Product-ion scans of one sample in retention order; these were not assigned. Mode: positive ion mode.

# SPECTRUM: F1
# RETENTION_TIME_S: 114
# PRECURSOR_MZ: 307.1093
No.;mass;I
1;220.0678;100
2;307.1087;93
3;305.1728;52
4;154.0270;46
5;207.0821;46
6;147.0417;43
7;169.0474;43
8;118.0495;38
9;238.0773;38
10;217.0813;37
//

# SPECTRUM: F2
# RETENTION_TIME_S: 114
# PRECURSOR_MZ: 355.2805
No.;mass;I
1;183.0997;100
2;355.2811;59
3;184.1117;34
4;239.9964;25
5;173.0849;25
6;157.0892;24
7;144.0556;23
8;181.0847;23
9;221.0507;23
10;156.1413;22
//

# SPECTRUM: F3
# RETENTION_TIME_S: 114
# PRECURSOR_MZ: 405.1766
No.;mass;I
1;245.0690;100
2;217.0756;93
3;227.0634;73
4;199.0640;60
5;263.0795;55
6;229.1845;50
7;215.0766;49
8;177.0569;48
9;360.1806;47
10;159.0613;47
//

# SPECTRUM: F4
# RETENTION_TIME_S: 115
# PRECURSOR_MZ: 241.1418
No.;mass;I
1;241.1428;100
2;223.0473;74
3;183.0989;70
4;227.0406;55
5;220.0911;54
6;234.1013;53
7;114.1106;51
8;231.0875;50
9;109.1022;47
10;130.0834;47
//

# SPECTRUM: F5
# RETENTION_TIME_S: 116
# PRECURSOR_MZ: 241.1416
No.;mass;I
1;241.1413;100
2;162.0336;36
3;105.0657;34
4;183.1023;34
5;154.0911;33
6;181.0756;33
7;225.1425;33
8;106.0727;32
9;153.0908;32
10;165.0912;32
//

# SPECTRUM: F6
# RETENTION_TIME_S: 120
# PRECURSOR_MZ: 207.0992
No.;mass;I
1;207.1009;100
2;176.0866;71
3;149.0938;64
4;163.1108;64
5;105.0717;62
6;131.0896;57
7;167.0058;56
8;188.0686;56
9;148.1114;55
10;168.0376;55
//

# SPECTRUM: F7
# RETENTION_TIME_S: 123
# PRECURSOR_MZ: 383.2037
No.;mass;I
1;225.1112;100
2;223.0912;62
3;181.0848;58
4;237.1160;26
5;99.0769;25
6;221.0764;22
7;199.0997;22
8;208.0873;21
9;212.1303;20
10;223.0531;20
//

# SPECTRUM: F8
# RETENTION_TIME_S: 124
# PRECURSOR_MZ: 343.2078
No.;mass;I
1;183.0995;100
2;181.0829;25
3;184.1029;24
4;162.0665;12
5;215.0415;12
6;341.2654;11
7;219.0923;11
8;173.1319;10
9;252.0789;9
10;257.0085;9
//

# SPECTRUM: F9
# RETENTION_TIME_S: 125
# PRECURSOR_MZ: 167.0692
No.;mass;I
1;167.0707;100
2;135.0710;72
3;149.0615;66
4;126.9545;60
5;153.9752;55
6;84.9638;53
7;107.0517;52
8;116.0642;49
9;144.9601;49
10;149.9682;49
//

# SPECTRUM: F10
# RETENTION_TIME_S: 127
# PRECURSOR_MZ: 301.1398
No.;mass;I
1;301.1368;100
2;235.0938;42
3;137.0590;41
4;237.9065;39
5;171.0065;36
6;110.1008;35
7;197.0281;33
8;175.0704;32
9;181.1192;32
10;241.1865;32
//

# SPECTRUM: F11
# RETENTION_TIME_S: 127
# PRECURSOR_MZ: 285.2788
No.;mass;I
1;227.0602;100
2;267.1581;95
3;109.0623;90
4;89.0596;86
5;243.0441;84
6;121.1016;83
7;99.0472;82
8;163.1464;82
9;231.0541;74
10;222.0833;73
//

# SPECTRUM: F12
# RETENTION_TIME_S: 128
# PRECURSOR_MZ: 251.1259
No.;mass;I
1;251.1231;100
2;113.0575;23
3;81.0710;22
4;205.0101;22
5;233.0164;21
6;233.1985;21
7;189.0022;20
8;98.8850;20
9;199.1237;20
10;175.0967;19
//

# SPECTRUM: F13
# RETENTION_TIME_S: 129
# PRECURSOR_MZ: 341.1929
No.;mass;I
1;183.0997;100
2;182.0926;31
3;181.0864;25
4;153.0932;17
5;234.0343;17
6;181.0551;17
7;110.1113;17
8;209.0205;16
9;275.0897;16
10;121.0404;16
//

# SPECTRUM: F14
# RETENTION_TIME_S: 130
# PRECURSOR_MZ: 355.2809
No.;mass;I
1;355.2811;100
2;183.0963;80
3;181.0827;49
4;197.0737;36
5;195.1297;34
6;231.1419;32
7;133.1004;31
8;235.0451;31
9;246.1518;31
10;251.1140;31
//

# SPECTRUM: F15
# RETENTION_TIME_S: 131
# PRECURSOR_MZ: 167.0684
No.;mass;I
1;167.0677;100
2;144.9645;38
3;144.0018;36
4;149.0184;30
5;109.0658;29
6;149.9705;28
7;126.9523;27
8;124.0863;26
9;139.9889;25
10;141.0576;25
//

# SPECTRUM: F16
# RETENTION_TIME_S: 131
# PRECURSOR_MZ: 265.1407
No.;mass;I
1;265.1406;100
2;89.0615;35
3;249.1442;34
4;197.1007;30
5;212.1447;29
6;207.0962;28
7;231.1387;28
8;194.0896;27
9;199.0032;27
10;205.0415;26
//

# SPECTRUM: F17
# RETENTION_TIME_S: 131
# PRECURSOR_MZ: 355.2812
No.;mass;I
1;355.2825;100
2;183.0978;56
3;213.0723;44
4;181.0783;37
5;225.0290;27
6;228.0816;26
7;292.1017;25
8;247.0709;25
9;311.2389;24
10;169.0830;22
//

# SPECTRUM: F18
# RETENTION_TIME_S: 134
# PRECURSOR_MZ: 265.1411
No.;mass;I
1;265.1398;100
2;209.1152;47
3;109.0997;40
4;231.1357;38
5;151.1023;33
6;238.0782;25
7;249.0296;25
8;155.0995;24
9;183.1045;22
10;221.1494;22
//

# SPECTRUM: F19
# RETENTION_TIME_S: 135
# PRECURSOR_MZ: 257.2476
No.;mass;I
1;257.2455;100
2;89.0585;52
3;239.1457;49
4;228.0510;38
5;140.9679;37
6;235.0449;37
7;178.0792;35
8;183.0533;35
9;201.0255;34
10;185.1546;33
//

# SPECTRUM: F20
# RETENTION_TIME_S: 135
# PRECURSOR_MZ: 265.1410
No.;mass;I
1;265.1409;100
2;82.0279;22
3;247.1298;21
4;81.0352;19
5;209.1188;18
6;256.1256;17
7;108.0308;17
8;201.0471;16
9;201.0866;16
10;202.1028;16
//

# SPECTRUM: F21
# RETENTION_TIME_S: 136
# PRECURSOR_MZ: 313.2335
No.;mass;I
1;313.2325;100
2;289.1158;37
3;209.1094;32
4;162.0436;32
5;157.0690;31
6;92.0543;30
7;124.0819;30
8;199.0984;30
9;125.1004;29
10;183.0641;29
//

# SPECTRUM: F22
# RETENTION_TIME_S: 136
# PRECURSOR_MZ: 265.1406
No.;mass;I
1;265.1399;100
2;249.1544;18
3;109.1019;15
4;126.0474;15
5;127.0771;13
6;217.9816;13
7;246.9636;13
8;221.0744;12
9;141.0177;12
10;139.0744;12
//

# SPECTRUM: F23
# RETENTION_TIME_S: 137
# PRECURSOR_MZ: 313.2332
No.;mass;I
1;313.2331;100
2;219.1072;39
3;98.9761;34
4;121.0995;34
5;170.0747;34
6;260.0736;34
7;213.0916;33
8;153.0171;31
9;291.0531;31
10;140.1197;30
//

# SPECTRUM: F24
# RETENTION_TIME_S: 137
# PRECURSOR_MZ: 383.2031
No.;mass;I
1;225.1076;100
2;223.0968;79
3;181.0819;54
4;183.0995;50
5;226.1142;39
6;241.2269;33
7;185.0806;32
8;280.0947;31
9;195.0937;30
10;117.0172;29
//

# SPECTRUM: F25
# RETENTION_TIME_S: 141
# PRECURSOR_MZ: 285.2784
No.;mass;I
1;285.2765;100
2;283.1503;88
3;166.0002;60
4;254.1315;52
5;155.1020;51
6;167.1034;48
7;251.1990;48
8;203.1103;47
9;243.0828;46
10;231.1387;45
//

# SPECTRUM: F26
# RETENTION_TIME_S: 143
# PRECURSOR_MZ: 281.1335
No.;mass;I
1;281.1309;100
2;265.1408;26
3;85.0666;18
4;150.0947;18
5;145.1073;18
6;247.2414;17
7;189.0487;17
8;269.0755;17
9;215.0618;16
10;191.0635;16
//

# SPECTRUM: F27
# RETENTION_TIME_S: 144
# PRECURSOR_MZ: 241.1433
No.;mass;I
1;241.1409;100
2;140.0489;88
3;183.1020;74
4;181.0452;73
5;181.0800;70
6;131.0869;67
7;145.1001;58
8;121.0184;57
9;218.0431;57
10;141.0916;55
//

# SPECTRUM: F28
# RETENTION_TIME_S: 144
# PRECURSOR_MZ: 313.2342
No.;mass;I
1;313.2352;100
2;95.0850;36
3;165.1151;23
4;214.0831;23
5;199.0760;21
6;209.0864;21
7;174.1273;20
8;211.0799;20
9;166.0668;20
10;311.1563;19
//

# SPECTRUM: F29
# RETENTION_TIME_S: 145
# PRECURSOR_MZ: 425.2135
No.;mass;I
1;223.0920;100
2;225.1092;98
3;165.0603;57
4;291.0863;55
5;224.0987;40
6;266.1433;38
7;226.1106;33
8;139.0409;30
9;249.1093;27
10;265.1533;26
//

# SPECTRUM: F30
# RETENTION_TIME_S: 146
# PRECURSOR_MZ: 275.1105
No.;mass;I
1;275.1096;100
2;162.0336;25
3;214.1067;24
4;209.0952;23
5;260.0830;21
6;178.1298;20
7;135.0848;20
8;163.1202;20
9;212.1071;19
10;157.0866;19
//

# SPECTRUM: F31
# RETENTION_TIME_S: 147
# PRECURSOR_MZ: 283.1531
No.;mass;I
1;283.1492;100
2;183.1055;26
3;265.1398;24
4;210.0622;17
5;166.1309;13
6;167.1061;12
7;221.1659;12
8;209.1255;12
9;89.0625;11
10;156.1536;11
//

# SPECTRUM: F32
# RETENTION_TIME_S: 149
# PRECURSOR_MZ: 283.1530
No.;mass;I
1;283.1505;100
2;265.1385;32
3;123.0786;19
4;267.1420;15
5;133.0853;13
6;145.1122;12
7;205.1241;11
8;139.0860;10
9;112.0473;9
10;219.1445;9
//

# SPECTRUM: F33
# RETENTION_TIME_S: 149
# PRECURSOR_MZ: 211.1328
No.;mass;I
1;193.1223;100
2;135.0809;74
3;169.1177;69
4;169.0523;52
5;155.0761;50
6;195.0652;49
7;202.0747;49
8;194.1275;48
9;152.0839;47
10;139.0414;45
//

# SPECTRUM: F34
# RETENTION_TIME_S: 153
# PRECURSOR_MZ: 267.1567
No.;mass;I
1;267.1553;100
2;248.1353;27
3;209.1111;24
4;139.0766;23
5;111.0772;21
6;139.1118;17
7;250.1186;17
8;249.1449;17
9;109.1018;16
10;251.1236;16
//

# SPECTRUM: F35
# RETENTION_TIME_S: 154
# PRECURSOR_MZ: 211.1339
No.;mass;I
1;153.0894;100
2;154.0935;73
3;193.1293;66
4;175.1112;63
5;123.0786;60
6;151.0719;58
7;153.0563;50
8;181.1005;50
9;97.0642;43
10;150.1143;43
//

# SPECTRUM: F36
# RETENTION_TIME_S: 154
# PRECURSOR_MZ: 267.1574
No.;mass;I
1;267.1585;100
2;231.1312;20
3;249.1139;16
4;249.1429;16
5;153.0933;12
6;156.0592;11
7;175.1072;10
8;225.0946;10
9;220.1765;10
10;147.1163;9
//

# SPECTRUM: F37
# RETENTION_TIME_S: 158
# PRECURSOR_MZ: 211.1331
No.;mass;I
1;211.1306;100
2;194.1246;57
3;193.1221;54
4;95.0477;52
5;195.1017;51
6;109.0676;50
7;99.0427;47
8;167.0683;46
9;153.0888;45
10;123.0793;45
//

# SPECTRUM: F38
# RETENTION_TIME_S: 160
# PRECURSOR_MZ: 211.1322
No.;mass;I
1;153.0916;100
2;99.0419;95
3;135.0821;78
4;109.0657;70
5;167.0696;68
6;152.1149;62
7;151.1126;55
8;155.1055;55
9;147.0787;54
10;169.1219;53
//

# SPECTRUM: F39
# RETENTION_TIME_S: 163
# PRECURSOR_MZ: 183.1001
No.;mass;I
1;183.1019;100
2;123.0782;53
3;125.0572;50
4;165.0920;36
5;123.0418;35
6;155.0696;32
7;137.1351;26
8;139.0742;24
9;107.0845;23
10;124.0465;23
//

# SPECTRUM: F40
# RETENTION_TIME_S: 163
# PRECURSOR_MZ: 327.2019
No.;mass;I
1;107.0506;100
2;327.2043;89
3;149.0954;79
4;325.1651;57
5;133.0846;56
6;155.1070;53
7;273.1147;49
8;183.0980;47
9;209.1534;46
10;121.1007;41
//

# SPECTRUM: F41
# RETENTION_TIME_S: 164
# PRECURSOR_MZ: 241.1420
No.;mass;I
1;241.1410;100
2;225.1538;40
3;207.1408;38
4;225.1165;30
5;143.1057;27
6;205.1189;26
7;181.0470;25
8;207.1013;24
9;101.0622;23
10;121.1010;22
//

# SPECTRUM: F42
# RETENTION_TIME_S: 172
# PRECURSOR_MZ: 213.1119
No.;mass;I
1;213.1087;100
2;195.1363;75
3;196.1073;72
4;177.0938;72
5;139.0438;56
6;133.0904;49
7;141.0854;47
8;140.0348;46
9;187.1157;46
10;107.0866;43
//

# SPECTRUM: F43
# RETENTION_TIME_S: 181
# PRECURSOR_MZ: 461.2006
No.;mass;I
1;149.0591;100
2;209.1145;68
3;173.0908;66
4;245.1143;66
5;133.0499;65
6;203.0716;65
7;177.1108;64
8;265.1409;63
9;115.0406;61
10;107.0496;61
//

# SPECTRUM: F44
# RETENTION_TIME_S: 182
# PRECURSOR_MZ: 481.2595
No.;mass;I
1;481.2625;100
2;137.0590;22
3;267.1576;20
4;315.1220;14
5;181.0507;10
6;285.1105;10
7;281.1319;8
8;239.0876;7
9;297.1112;7
10;265.1365;7
//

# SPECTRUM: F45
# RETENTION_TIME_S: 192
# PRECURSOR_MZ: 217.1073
No.;mass;I
1;217.1039;100
2;173.0807;44
3;157.0822;43
4;139.1117;28
5;155.0681;21
6;159.0729;20
7;111.0446;19
8;111.0856;16
9;115.0744;16
10;185.0629;16
//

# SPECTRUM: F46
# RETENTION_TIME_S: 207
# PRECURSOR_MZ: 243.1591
No.;mass;I
1;183.1410;100
2;243.1620;94
3;173.0941;71
4;167.1060;65
5;227.1271;60
6;197.1122;59
7;209.1185;55
8;107.0860;53
9;187.1456;52
10;184.1513;49
//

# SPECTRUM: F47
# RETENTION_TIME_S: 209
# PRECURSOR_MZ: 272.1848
No.;mass;I
1;272.1852;100
2;99.0452;20
3;143.1091;19
4;137.0949;18
5;101.0580;17
6;254.1740;14
7;188.0796;13
8;183.1438;12
9;207.1482;12
10;253.1418;12
//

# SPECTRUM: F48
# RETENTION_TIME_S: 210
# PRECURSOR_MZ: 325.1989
No.;mass;I
1;325.1972;100
2;161.0968;17
3;307.1918;13
4;323.1367;13
5;323.1841;12
6;307.1571;12
7;125.0946;12
8;171.1235;11
9;183.1003;11
10;93.0694;10
//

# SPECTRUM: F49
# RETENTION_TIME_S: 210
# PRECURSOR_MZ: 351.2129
No.;mass;I
1;351.2127;100
2;333.2054;23
3;334.2013;20
4;349.2004;19
5;335.1894;15
6;335.2876;15
7;179.1141;13
8;293.1653;11
9;155.1008;11
10;223.1400;10
//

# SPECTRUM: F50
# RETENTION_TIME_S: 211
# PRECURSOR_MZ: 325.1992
No.;mass;I
1;325.1971;100
2;153.0882;16
3;307.1491;15
4;163.1123;13
5;99.0418;12
6;308.1925;10
7;309.2030;10
8;205.1183;10
9;209.1536;10
10;133.1015;9
//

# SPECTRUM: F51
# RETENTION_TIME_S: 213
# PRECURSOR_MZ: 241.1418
No.;mass;I
1;241.1384;100
2;183.1458;41
3;181.1224;30
4;97.0647;29
5;207.1376;27
6;223.1629;27
7;223.1310;26
8;163.1101;22
9;107.0817;20
10;231.0884;18
//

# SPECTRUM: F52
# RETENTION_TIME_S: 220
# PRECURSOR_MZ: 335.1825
No.;mass;I
1;335.1842;100
2;333.1692;17
3;275.0830;14
4;318.1842;13
5;155.1071;13
6;299.1690;13
7;226.1009;12
8;317.1732;12
9;125.0969;11
10;188.0878;10
//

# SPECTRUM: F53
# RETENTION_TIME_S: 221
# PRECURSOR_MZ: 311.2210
No.;mass;I
1;311.2177;100
2;275.2016;77
3;155.1075;73
4;99.0434;62
5;123.0833;55
6;293.2086;54
7;143.1083;50
8;257.1859;50
9;127.0768;42
10;292.1965;38
//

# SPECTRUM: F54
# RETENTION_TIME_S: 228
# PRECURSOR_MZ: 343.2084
No.;mass;I
1;155.1071;100
2;343.2114;86
3;109.1005;64
4;137.0972;62
5;123.0808;62
6;131.0875;61
7;283.1544;61
8;209.1231;53
9;137.0599;52
10;99.0438;50
//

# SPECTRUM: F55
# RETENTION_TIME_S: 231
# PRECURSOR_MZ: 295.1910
No.;mass;I
1;133.0490;100
2;193.1244;98
3;293.1798;92
4;277.1812;86
5;276.1966;78
6;183.0991;77
7;115.0387;75
8;153.0895;72
9;171.1200;72
10;209.1199;69
//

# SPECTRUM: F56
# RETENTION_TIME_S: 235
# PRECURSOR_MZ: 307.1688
No.;mass;I
1;273.1844;100
2;290.2128;99
3;291.1940;70
4;307.1676;63
5;289.1820;45
6;305.1343;38
7;123.0808;36
8;177.1253;32
9;193.1239;32
10;133.1040;31
//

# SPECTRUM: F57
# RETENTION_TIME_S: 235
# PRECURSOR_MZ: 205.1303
No.;mass;I
1;205.1295;100
2;190.0607;31
3;173.0587;30
4;196.1278;20
5;178.1208;17
6;123.0777;15
7;194.0750;14
8;145.0608;13
9;142.0511;13
10;145.1060;12
//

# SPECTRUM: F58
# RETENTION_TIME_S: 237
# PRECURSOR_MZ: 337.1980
No.;mass;I
1;337.1980;100
2;335.1808;19
3;321.1784;12
4;109.1013;10
5;95.0870;10
6;179.1085;9
7;317.1127;9
8;335.2417;7
9;321.2063;7
10;115.0341;7
//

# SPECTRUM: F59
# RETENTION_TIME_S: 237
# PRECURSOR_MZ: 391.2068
No.;mass;I
1;391.2083;100
2;389.2507;87
3;389.1964;45
4;109.0649;24
5;181.0485;16
6;339.2463;16
7;127.0761;16
8;389.1589;14
9;377.3238;14
10;245.1413;13
//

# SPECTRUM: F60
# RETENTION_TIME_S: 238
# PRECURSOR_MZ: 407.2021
No.;mass;I
1;407.2017;100
2;405.1888;21
3;293.1396;20
4;209.1173;14
5;135.0779;13
6;163.1134;13
7;390.1931;12
8;251.1246;12
9;181.1219;11
10;249.1130;11
//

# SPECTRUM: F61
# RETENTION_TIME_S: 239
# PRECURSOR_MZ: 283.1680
No.;mass;I
1;107.0493;100
2;283.1671;53
3;133.0634;19
4;147.0797;15
5;266.1332;11
6;241.1494;11
7;265.1504;11
8;189.1250;11
9;225.1228;11
10;157.0517;10
//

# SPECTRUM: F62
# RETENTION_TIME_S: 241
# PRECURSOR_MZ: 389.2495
No.;mass;I
1;389.2495;100
2;387.2326;16
3;369.1316;14
4;351.1203;11
5;203.0724;10
6;335.2252;10
7;339.1244;10
8;355.1799;10
9;183.1027;9
10;249.1458;9
//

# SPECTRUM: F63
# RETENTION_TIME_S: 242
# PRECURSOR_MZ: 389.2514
No.;mass;I
1;389.2499;100
2;387.2386;22
3;373.1772;19
4;311.2234;16
5;199.0932;15
6;153.1254;15
7;165.0720;14
8;294.0864;14
9;169.0858;13
10;336.2292;13
//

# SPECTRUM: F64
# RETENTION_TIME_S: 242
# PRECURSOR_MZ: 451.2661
No.;mass;I
1;451.2662;100
2;449.2490;48
3;393.2177;21
4;433.2780;15
5;449.3049;14
6;431.2307;12
7;293.1323;10
8;125.0954;10
9;265.0959;10
10;163.0730;10
//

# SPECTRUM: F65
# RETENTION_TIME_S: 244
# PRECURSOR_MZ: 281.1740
No.;mass;I
1;281.1761;100
2;262.2109;35
3;149.0210;34
4;265.1709;34
5;155.1060;31
6;245.1512;31
7;265.1397;29
8;107.0494;28
9;99.0849;27
10;133.1006;27
//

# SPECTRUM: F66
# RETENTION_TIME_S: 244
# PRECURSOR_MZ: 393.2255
No.;mass;I
1;391.2117;100
2;393.2218;98
3;143.1094;24
4;153.0952;19
5;201.1258;17
6;223.1292;17
7;109.0999;15
8;207.1069;15
9;123.0390;15
10;231.1421;14
//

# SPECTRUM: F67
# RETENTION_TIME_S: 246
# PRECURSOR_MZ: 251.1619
No.;mass;I
1;251.1611;100
2;233.1544;15
3;109.1002;12
4;235.1304;11
5;235.1738;11
6;127.0740;10
7;133.0975;9
8;173.1279;9
9;155.1045;8
10;175.1099;8
//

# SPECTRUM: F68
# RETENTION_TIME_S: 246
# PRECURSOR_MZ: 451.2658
No.;mass;I
1;451.2658;100
2;449.2489;29
3;245.1431;11
4;267.1578;11
5;393.2301;10
6;289.1695;9
7;431.2381;9
8;251.1254;8
9;212.0944;8
10;434.2895;7
//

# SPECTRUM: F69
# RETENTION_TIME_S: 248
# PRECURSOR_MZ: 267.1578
No.;mass;I
1;267.1552;100
2;249.1496;17
3;119.0885;15
4;153.0562;14
5;231.1345;14
6;213.1245;13
7;251.1691;13
8;249.1190;12
9;104.1060;11
10;81.0674;10
//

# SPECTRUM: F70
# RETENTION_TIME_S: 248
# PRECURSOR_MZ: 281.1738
No.;mass;I
1;281.1704;100
2;263.1628;79
3;245.1529;73
4;155.1087;68
5;177.1307;47
6;159.1213;34
7;262.2187;34
8;265.1517;33
9;149.0258;32
10;262.1709;31
//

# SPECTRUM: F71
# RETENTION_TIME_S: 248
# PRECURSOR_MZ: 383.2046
No.;mass;I
1;381.1892;100
2;383.2033;95
3;123.0775;71
4;107.0872;56
5;167.1045;49
6;127.1107;47
7;367.2655;46
8;127.0818;44
9;99.0423;44
10;229.1377;43
//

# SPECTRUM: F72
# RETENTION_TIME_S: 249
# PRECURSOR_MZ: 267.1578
No.;mass;I
1;267.1566;100
2;177.1573;18
3;209.1180;16
4;249.1882;16
5;265.1797;13
6;251.1628;13
7;189.1233;12
8;181.1212;12
9;233.1523;12
10;195.1167;11
//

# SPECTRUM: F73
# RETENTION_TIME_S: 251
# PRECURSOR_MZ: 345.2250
No.;mass;I
1;125.0951;100
2;311.2198;95
3;293.2097;80
4;249.1845;71
5;123.0784;66
6;155.1057;60
7;309.2075;59
8;143.1059;57
9;267.1890;57
10;127.1107;55
//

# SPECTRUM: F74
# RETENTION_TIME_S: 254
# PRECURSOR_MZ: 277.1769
No.;mass;I
1;277.1765;100
2;149.1327;30
3;149.0230;28
4;197.0559;27
5;95.0840;25
6;123.0820;20
7;197.0866;20
8;258.1691;19
9;154.1290;18
10;213.1651;17
//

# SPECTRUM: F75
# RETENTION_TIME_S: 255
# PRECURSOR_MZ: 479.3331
No.;mass;I
1;251.1616;100
2;252.1646;21
3;477.2565;9
4;249.1126;6
5;223.0961;6
6;251.1207;5
7;193.1260;5
8;167.0675;4
9;135.0802;4
10;171.1210;4
//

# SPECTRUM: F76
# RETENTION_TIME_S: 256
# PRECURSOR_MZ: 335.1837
No.;mass;I
1;335.1793;100
2;317.2068;28
3;167.0690;24
4;333.1655;24
5;301.1855;22
6;316.1484;20
7;109.1025;19
8;318.2610;19
9;319.1980;19
10;326.6825;17
//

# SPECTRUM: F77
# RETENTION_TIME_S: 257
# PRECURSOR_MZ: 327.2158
No.;mass;I
1;309.2043;100
2;223.1347;85
3;291.1956;80
4;325.1436;80
5;205.1220;69
6;137.0981;61
7;93.0718;57
8;151.0705;56
9;191.0680;53
10;209.1493;53
//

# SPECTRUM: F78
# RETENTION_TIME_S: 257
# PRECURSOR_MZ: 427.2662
No.;mass;I
1;427.2662;100
2;425.2211;37
3;99.0421;36
4;151.0729;35
5;425.2803;25
6;109.0633;24
7;391.2491;24
8;91.0518;24
9;408.2452;24
10;251.1664;21
//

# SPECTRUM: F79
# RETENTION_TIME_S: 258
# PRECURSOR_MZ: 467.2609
No.;mass;I
1;467.2576;100
2;465.2472;58
3;465.2827;47
4;251.1247;27
5;267.1598;26
6;225.1064;20
7;263.1665;18
8;243.1478;18
9;207.0956;17
10;291.1528;16
//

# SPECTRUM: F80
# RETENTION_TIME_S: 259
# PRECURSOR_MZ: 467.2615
No.;mass;I
1;467.2574;100
2;465.2534;45
3;251.1220;34
4;123.0749;31
5;449.2532;24
6;309.1545;21
7;99.0434;21
8;195.1379;20
9;251.1529;20
10;293.1380;20
//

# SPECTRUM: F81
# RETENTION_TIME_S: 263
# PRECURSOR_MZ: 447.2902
No.;mass;I
1;447.2910;100
2;265.1390;10
3;413.2215;10
4;427.1793;10
5;95.0839;10
6;125.0966;9
7;394.2694;9
8;349.1840;9
9;385.2040;9
10;411.2747;9
//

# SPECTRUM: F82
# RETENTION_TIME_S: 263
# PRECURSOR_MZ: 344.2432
No.;mass;I
1;309.2075;100
2;327.2136;72
3;249.1833;68
4;181.0501;65
5;344.2468;62
6;291.1937;59
7;153.0882;58
8;109.0990;55
9;137.1002;53
10;165.0852;53
//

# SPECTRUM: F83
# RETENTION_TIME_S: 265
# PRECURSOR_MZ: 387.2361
No.;mass;I
1;387.2347;100
2;385.2882;69
3;95.0483;52
4;125.0953;45
5;97.1026;43
6;367.1941;38
7;370.2620;33
8;153.0994;33
9;223.1336;32
10;385.2444;32
//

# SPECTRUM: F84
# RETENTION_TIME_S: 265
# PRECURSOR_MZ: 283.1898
No.;mass;I
1;283.1867;100
2;123.0460;34
3;165.1228;32
4;249.1882;32
5;265.1729;29
6;247.1704;29
7;267.1587;27
8;96.0899;25
9;277.1608;25
10;109.1018;24
//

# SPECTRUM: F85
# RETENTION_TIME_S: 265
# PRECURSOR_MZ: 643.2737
No.;mass;I
1;181.0496;100
2;182.0519;16
3;343.1015;11
4;199.0581;11
5;344.1012;6
6;641.3796;6
7;155.0678;6
8;197.1174;6
9;213.1465;5
10;295.2230;5
//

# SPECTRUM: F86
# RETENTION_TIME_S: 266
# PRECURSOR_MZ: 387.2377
No.;mass;I
1;387.2339;100
2;369.2589;26
3;385.2977;24
4;385.2650;23
5;309.1999;17
6;163.1099;15
7;205.1272;15
8;369.2260;15
9;151.1118;15
10;179.1074;15
//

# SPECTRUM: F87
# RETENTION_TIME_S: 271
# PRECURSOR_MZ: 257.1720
No.;mass;I
1;257.1696;100
2;195.1389;17
3;196.1277;14
4;153.0900;14
5;215.2135;14
6;241.1555;13
7;139.0812;12
8;236.0957;12
9;95.0520;12
10;232.7616;11
//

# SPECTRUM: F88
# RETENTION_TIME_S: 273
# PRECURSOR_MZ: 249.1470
No.;mass;I
1;249.1488;100
2;231.1387;32
3;208.1308;20
4;161.1364;17
5;197.1090;16
6;190.1299;16
7;195.0295;14
8;214.1299;14
9;165.1252;13
10;166.0796;13
//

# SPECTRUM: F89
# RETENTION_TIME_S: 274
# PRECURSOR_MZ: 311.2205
No.;mass;I
1;311.2164;100
2;293.2100;95
3;275.1983;86
4;309.2017;71
5;277.2141;70
6;293.1764;70
7;292.1983;64
8;165.1293;62
9;99.0438;56
10;133.1001;55
//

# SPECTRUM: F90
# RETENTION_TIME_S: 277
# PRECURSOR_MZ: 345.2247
No.;mass;I
1;345.2241;100
2;309.2097;11
3;211.1326;10
4;181.1193;7
5;327.1823;7
6;193.1200;6
7;326.2069;6
8;291.1920;6
9;301.0924;6
10;125.0916;6
//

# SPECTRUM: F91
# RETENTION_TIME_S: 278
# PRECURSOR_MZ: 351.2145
No.;mass;I
1;351.2118;100
2;349.1957;38
3;155.1434;30
4;195.1205;20
5;107.0895;19
6;193.1185;19
7;145.1016;18
8;295.1164;13
9;105.0697;13
10;164.1051;13
//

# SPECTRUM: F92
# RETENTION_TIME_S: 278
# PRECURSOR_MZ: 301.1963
No.;mass;I
1;301.2007;100
2;267.1954;40
3;265.1845;26
4;286.2128;26
5;105.0690;19
6;127.1500;19
7;299.2083;18
8;284.2106;18
9;255.1372;18
10;282.1443;18
//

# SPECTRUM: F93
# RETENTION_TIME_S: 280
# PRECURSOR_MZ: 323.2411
No.;mass;I
1;207.0639;100
2;323.2374;92
3;208.0686;88
4;154.1235;60
5;307.1991;54
6;305.1863;53
7;303.1239;50
8;89.0599;49
9;289.1756;48
10;209.1207;44
//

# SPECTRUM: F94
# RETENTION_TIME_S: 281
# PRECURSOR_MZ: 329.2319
No.;mass;I
1;293.2092;100
2;211.1329;66
3;329.2290;52
4;311.2206;45
5;157.1224;24
6;155.1063;22
7;125.0954;19
8;294.2161;19
9;223.1368;16
10;195.1364;15
//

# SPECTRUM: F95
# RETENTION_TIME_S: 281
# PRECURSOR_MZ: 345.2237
No.;mass;I
1;345.2256;100
2;311.2227;13
3;85.0643;11
4;291.1867;10
5;122.1057;10
6;311.1865;8
7;293.2081;8
8;327.2311;8
9;153.0892;8
10;173.1156;7
//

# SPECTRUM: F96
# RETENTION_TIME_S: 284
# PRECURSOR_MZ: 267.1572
No.;mass;I
1;267.1570;100
2;249.1492;20
3;149.0201;14
4;209.1221;13
5;203.1428;10
6;205.1725;10
7;191.1732;9
8;184.0743;8
9;231.1328;8
10;191.1457;8
//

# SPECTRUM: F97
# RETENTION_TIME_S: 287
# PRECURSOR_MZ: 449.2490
No.;mass;I
1;449.2524;100
2;447.2323;48
3;447.2747;29
4;191.1070;18
5;225.1115;17
6;351.2131;15
7;131.0873;15
8;337.2224;14
9;183.1034;14
10;362.2091;13
//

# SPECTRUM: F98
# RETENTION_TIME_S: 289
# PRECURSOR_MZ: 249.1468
No.;mass;I
1;249.1442;100
2;149.1318;51
3;191.1429;47
4;227.1124;39
5;85.0643;37
6;189.1103;36
7;162.9509;33
8;179.0889;32
9;203.1528;32
10;94.0623;31
//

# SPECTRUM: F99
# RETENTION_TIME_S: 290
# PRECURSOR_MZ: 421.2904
No.;mass;I
1;421.2923;100
2;419.2713;26
3;99.0412;19
4;419.2399;18
5;111.0792;16
6;127.1135;14
7;335.2211;14
8;109.0657;13
9;179.0678;13
10;403.2772;13
//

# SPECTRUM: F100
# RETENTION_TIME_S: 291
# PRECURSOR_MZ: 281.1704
No.;mass;I
1;107.0518;100
2;133.0641;73
3;263.1617;67
4;131.0828;60
5;202.0491;56
6;97.0295;54
7;212.0752;54
8;211.0743;53
9;119.0841;49
10;197.0587;47
//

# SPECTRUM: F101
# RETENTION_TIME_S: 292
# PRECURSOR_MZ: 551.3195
No.;mass;I
1;549.3026;100
2;551.3188;89
3;549.3669;63
4;265.1429;31
5;449.2860;22
6;335.1839;22
7;267.1607;21
8;184.0702;21
9;231.1362;19
10;125.0649;19
//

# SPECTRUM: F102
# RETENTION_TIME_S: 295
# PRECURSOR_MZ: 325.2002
No.;mass;I
1;154.1217;100
2;307.1917;86
3;306.2148;80
4;273.1840;79
5;325.1982;78
6;99.0453;71
7;193.1236;58
8;289.1844;58
9;309.2053;51
10;99.0804;51
//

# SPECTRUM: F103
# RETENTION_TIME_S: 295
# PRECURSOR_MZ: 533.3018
No.;mass;I
1;533.3088;100
2;184.0744;63
3;518.3237;46
4;531.2943;24
5;401.2155;18
6;227.1266;17
7;387.2357;15
8;477.2739;13
9;373.1931;11
10;129.0538;10
//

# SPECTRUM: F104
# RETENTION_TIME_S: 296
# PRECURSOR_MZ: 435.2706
No.;mass;I
1;435.2706;100
2;433.2555;16
3;227.1256;6
4;417.2572;5
5;319.1856;4
6;245.1692;4
7;418.2643;3
8;274.1880;3
9;249.1396;3
10;111.0793;3
//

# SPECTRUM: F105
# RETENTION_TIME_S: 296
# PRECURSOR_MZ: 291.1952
No.;mass;I
1;291.1959;100
2;273.1843;73
3;274.1900;46
4;151.0963;46
5;275.2005;42
6;233.1450;40
7;99.0426;33
8;149.1008;33
9;147.0779;32
10;173.0954;28
//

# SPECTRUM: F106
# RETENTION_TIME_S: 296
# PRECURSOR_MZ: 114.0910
No.;mass;I
1;114.0917;100
2;97.0884;7
3;97.0649;5
//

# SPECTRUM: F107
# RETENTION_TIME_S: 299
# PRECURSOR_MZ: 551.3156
No.;mass;I
1;551.3166;100
2;549.3046;65
3;535.3310;42
4;548.3441;36
5;251.1208;29
6;157.1049;27
7;533.2656;25
8;153.0932;23
9;249.1484;23
10;335.1859;21
//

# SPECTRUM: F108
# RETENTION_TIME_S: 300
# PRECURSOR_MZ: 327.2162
No.;mass;I
1;327.2116;100
2;291.2008;26
3;307.1925;26
4;95.0844;26
5;155.1094;25
6;290.2191;23
7;125.0991;22
8;147.1163;21
9;171.0083;19
10;175.1099;19
//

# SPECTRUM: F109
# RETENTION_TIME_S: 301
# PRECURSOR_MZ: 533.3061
No.;mass;I
1;518.3224;100
2;184.0739;99
3;533.3080;56
4;531.2565;19
5;419.2386;19
6;181.1215;17
7;531.2927;16
8;477.2751;15
9;249.1428;15
10;319.1879;15
//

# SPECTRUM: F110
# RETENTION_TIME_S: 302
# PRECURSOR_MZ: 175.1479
No.;mass;I
1;175.1461;100
2;119.0893;33
3;114.0937;28
4;92.9454;26
5;117.0387;25
6;159.0964;25
7;107.0887;24
8;113.1041;23
9;160.0733;22
10;136.0687;22
//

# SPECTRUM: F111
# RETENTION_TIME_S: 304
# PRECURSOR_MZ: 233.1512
No.;mass;I
1;233.1534;100
2;172.1005;29
3;172.1715;28
4;135.1104;28
5;146.1127;24
6;137.0655;21
7;202.1201;20
8;96.9983;19
9;142.0631;19
10;222.0925;18
//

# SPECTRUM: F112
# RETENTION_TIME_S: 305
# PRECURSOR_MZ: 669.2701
No.;mass;I
1;669.2731;100
2;549.2327;22
3;667.3452;16
4;666.3817;16
5;347.1817;15
6;609.2507;14
7;369.1679;14
8;611.2677;14
9;171.1134;13
10;170.1042;13
//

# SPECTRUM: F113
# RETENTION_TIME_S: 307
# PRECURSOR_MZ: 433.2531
No.;mass;I
1;433.2543;100
2;245.1399;20
3;399.2587;17
4;184.0762;14
5;431.2498;14
6;431.2119;14
7;415.2271;13
8;107.0858;11
9;126.0988;10
10;413.2664;10
//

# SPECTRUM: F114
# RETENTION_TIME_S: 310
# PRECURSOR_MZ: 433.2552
No.;mass;I
1;433.2552;100
2;431.2542;15
3;415.2239;11
4;243.2125;10
5;387.2751;8
6;292.1616;8
7;413.2407;7
8;233.1189;7
9;416.2180;7
10;320.1829;7
//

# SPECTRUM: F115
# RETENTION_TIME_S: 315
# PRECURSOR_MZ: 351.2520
No.;mass;I
1;351.2539;100
2;147.1161;30
3;349.2004;27
4;194.1229;26
5;111.0794;20
6;119.0876;20
7;277.2138;18
8;175.1442;17
9;291.1896;17
10;315.2334;16
//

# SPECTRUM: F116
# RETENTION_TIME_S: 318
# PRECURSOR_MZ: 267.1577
No.;mass;I
1;267.1561;100
2;249.1434;22
3;149.1276;12
4;147.0827;11
5;84.0589;11
6;183.0885;10
7;141.0554;10
8;154.1240;10
9;106.0789;10
10;191.1087;10
//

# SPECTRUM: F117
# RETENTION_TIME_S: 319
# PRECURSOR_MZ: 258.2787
No.;mass;I
1;258.2788;100
2;236.1285;8
3;223.1347;7
4;227.1216;6
5;143.1052;6
6;145.0859;6
7;109.1004;6
8;157.0917;6
9;204.2567;6
10;240.0990;6
//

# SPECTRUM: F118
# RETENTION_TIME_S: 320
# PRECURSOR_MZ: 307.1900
No.;mass;I
1;291.1944;100
2;307.1878;92
3;289.1800;84
4;193.1190;54
5;125.0965;50
6;202.1116;45
7;135.1160;44
8;287.2184;39
9;205.1413;39
10;95.0502;37
//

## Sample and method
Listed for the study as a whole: Homo sapiens, environmental samples
MS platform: maXis
Preparation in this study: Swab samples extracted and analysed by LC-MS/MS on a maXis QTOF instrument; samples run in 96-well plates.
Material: house floor surface
Study: Amazon skin and environmental samples
Keywords: Amazon, skin, environment
